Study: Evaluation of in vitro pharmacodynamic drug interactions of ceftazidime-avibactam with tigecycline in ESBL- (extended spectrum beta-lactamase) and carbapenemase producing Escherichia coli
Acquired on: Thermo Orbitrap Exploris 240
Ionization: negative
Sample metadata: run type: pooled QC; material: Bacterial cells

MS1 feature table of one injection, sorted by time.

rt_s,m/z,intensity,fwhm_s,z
90,199.1340,2.3e5,7,-
90,250.1166,2.0e5,6,-
90,205.1598,1.8e5,26,-
90,325.1481,1.2e5,7,-
91,90.0098,1.4e6,4,-
91,108.0204,7.3e5,5,-
91,69.0095,7.2e5,7,-
91,313.2385,1.4e5,6,-
91,85.0044,1.2e5,6,-
91,197.1548,9.2e4,10,-
91,101.0609,1.8e6,19,1
91,243.1966,4.2e5,4,-
91,164.0467,2.2e5,19,-
91,281.1219,1.0e5,3,-
91,257.2124,8.7e4,4,-
92,130.0411,2.4e6,2,-
92,133.0520,2.3e6,2,-
92,109.0408,2.2e6,2,-
92,120.0568,1.8e6,2,-
92,132.0568,1.8e6,2,-
92,118.0411,1.8e6,2,-
92,163.0627,1.7e6,4,1
92,124.0517,1.5e6,2,-
92,68.0142,1.5e6,2,-
92,121.0520,1.5e6,2,-
92,147.0677,1.4e6,2,-
92,116.0255,1.3e6,2,-
92,159.0677,1.2e6,9,1
92,236.0964,1.2e6,4,-
92,104.0255,1.0e6,3,-
92,122.0360,9.8e5,2,-
92,99.0201,9.0e5,4,-
92,134.0361,8.7e5,2,-
92,136.0517,7.9e5,2,-
92,148.0517,7.3e5,2,-
92,82.0299,7.0e5,2,-
92,97.0408,6.6e5,2,-
92,105.0459,6.3e5,2,-
92,123.0565,6.1e5,3,-
92,95.0251,5.8e5,2,-
92,150.0674,5.8e5,2,-
92,161.0834,5.6e5,5,-
92,239.1290,5.6e5,4,-
92,144.0568,5.0e5,2,-
92,79.0302,4.8e5,7,-
92,110.0361,4.4e5,2,-
92,143.0364,4.2e5,3,-
92,117.0207,4.0e5,4,-
92,138.0674,4.0e5,4,-
92,96.0568,3.8e5,3,-
92,93.0095,3.7e5,5,-
92,135.0677,3.2e5,3,-
92,134.0725,3.2e5,4,-
92,148.0630,3.0e5,4,-
92,119.0364,2.9e5,7,-
92,160.0630,2.9e5,5,-
92,147.0314,2.7e5,6,-
92,121.0286,2.7e5,4,-
92,79.9435,2.6e5,4,-
92,135.0201,2.6e5,8,-
92,121.0408,2.2e5,3,-
92,96.0092,2.2e5,4,-
92,195.1391,1.8e5,6,-
92,230.1048,1.7e5,5,-
92,212.0579,1.7e5,7,-
92,270.2075,1.6e5,4,-
92,241.1811,1.6e5,4,-
92,85.9996,1.5e5,20,-
92,135.0565,1.4e5,11,-
92,164.0819,1.4e5,5,-
92,187.0981,1.1e5,2,-
92,217.0731,8.7e4,4,-
92,249.1132,1.6e6,6,-
92,787.5484,6.1e5,5,1
92,771.5174,2.9e5,4,1
92,355.1950,2.7e5,5,-
92,279.1602,2.2e5,4,-
92,168.1031,1.6e5,2,-
92,281.1429,1.1e5,4,-
92,114.9342,9.9e4,20,-
93,172.0630,2.3e6,5,1
93,186.0786,2.2e6,5,1
93,157.0521,1.9e6,5,1
93,171.0677,1.8e6,5,1
93,225.0895,1.5e6,5,-
93,252.1004,1.3e6,3,-
93,198.0786,1.2e6,9,1
93,237.0895,1.0e6,5,1
93,223.0739,9.1e5,3,-
93,210.0786,7.9e5,10,-
93,266.1160,7.9e5,3,-
93,239.1051,7.6e5,6,-
93,211.0738,7.6e5,6,-
93,196.0630,7.5e5,6,-
93,175.0626,7.4e5,4,-
93,227.1052,7.3e5,6,-
93,264.1002,7.2e5,4,-
93,212.0943,6.2e5,11,-
93,158.0473,6.2e5,6,-
93,182.0474,5.8e5,6,-
93,183.0677,5.5e5,6,-
93,169.0521,5.4e5,4,-
93,205.0732,5.2e5,6,-
93,185.0832,5.0e5,6,-
93,199.0739,4.8e5,5,-
93,187.0743,4.8e5,5,-
93,238.0847,4.6e5,3,-
93,305.1270,4.6e5,3,-
93,173.0470,4.6e5,7,-
93,190.0735,4.5e5,10,-
93,279.1113,4.4e5,3,-
93,202.0735,4.3e5,4,-
93,214.0736,4.1e5,6,-
93,187.0627,3.9e5,6,-
93,251.1052,3.9e5,7,-
93,216.0891,3.9e5,6,-
93,278.1160,3.8e5,6,-
93,201.0895,3.8e5,9,-
93,174.0786,3.7e5,9,-
93,293.1271,3.6e5,5,-
93,226.0847,3.6e5,4,-
93,188.0579,3.5e5,5,-
93,243.1000,3.5e5,6,-
93,240.1004,3.4e5,8,-
93,276.1003,3.4e5,10,-
93,250.0846,3.4e5,6,-
93,228.0892,3.3e5,6,-
93,291.1113,3.3e5,3,-
93,215.1051,3.3e5,4,-
93,204.0891,3.2e5,6,-
93,255.1001,3.1e5,4,-
93,200.0579,3.1e5,4,-
93,344.1380,3.0e5,6,-
93,229.0843,3.0e5,8,-
93,197.0582,3.0e5,3,-
93,249.1531,2.9e5,4,-
93,254.1161,2.8e5,11,-
93,290.1161,2.7e5,4,-
93,181.0520,2.7e5,9,-
93,268.1317,2.5e5,5,-
93,249.0895,2.5e5,4,-
93,253.0843,2.4e5,4,-
93,263.1051,2.4e5,4,-
93,332.1380,2.3e5,4,-
93,257.1157,2.3e5,3,-
93,270.1109,2.3e5,3,-
93,235.0739,2.3e5,5,-
93,222.0786,2.2e5,14,-
93,307.1426,2.2e5,5,-
93,303.1113,2.2e5,5,-
93,72.9931,2.1e5,8,-
93,174.0422,2.1e5,2,-
93,317.1270,2.1e5,4,-
93,226.0735,2.0e5,5,-
93,267.1000,2.0e5,5,-
93,224.0690,2.0e5,4,-
93,176.0579,1.9e5,4,-
93,185.0582,1.9e5,4,-
93,319.1427,1.9e5,4,-
93,267.1112,1.9e5,7,-
93,208.0630,1.9e5,14,-
93,281.1269,1.9e5,5,-
93,262.0847,1.8e5,7,-
93,158.0361,1.8e5,4,-
93,209.0581,1.8e5,3,-
93,295.1551,1.8e5,6,-
93,228.1005,1.7e5,11,-
93,189.0899,1.7e5,7,-
93,185.0469,1.7e5,13,-
93,218.1048,1.7e5,13,-
93,239.0685,1.6e5,5,-
93,227.0688,1.5e5,15,-
93,242.1048,1.5e5,20,-
93,268.0953,1.5e5,6,-
93,242.1162,1.5e5,7,-
93,191.0939,1.5e5,20,-
93,191.0576,1.4e5,18,-
93,265.1207,1.4e5,13,-
93,269.1157,1.4e5,18,-
93,221.0582,1.4e5,4,-
93,277.0949,1.4e5,8,-
93,256.0954,1.4e5,4,-
93,141.0922,1.4e5,8,-
93,296.1267,1.3e5,7,-
93,176.0943,1.3e5,18,-
93,170.0725,1.3e5,3,-
93,226.1099,1.3e5,19,-
93,231.1000,1.3e5,17,-
93,320.1380,1.2e5,6,-
93,176.0467,1.2e5,15,-
93,176.0831,1.1e5,12,-
93,244.0840,1.0e5,7,-
93,245.1157,1.0e5,6,-
93,190.0623,9.3e4,19,-
94,759.5172,1.6e6,4,1
94,79.9438,1.2e6,2,-
94,255.1239,1.1e6,4,1
94,184.0630,8.9e5,4,-
94,705.4706,7.9e5,4,1
94,665.4396,7.3e5,3,1
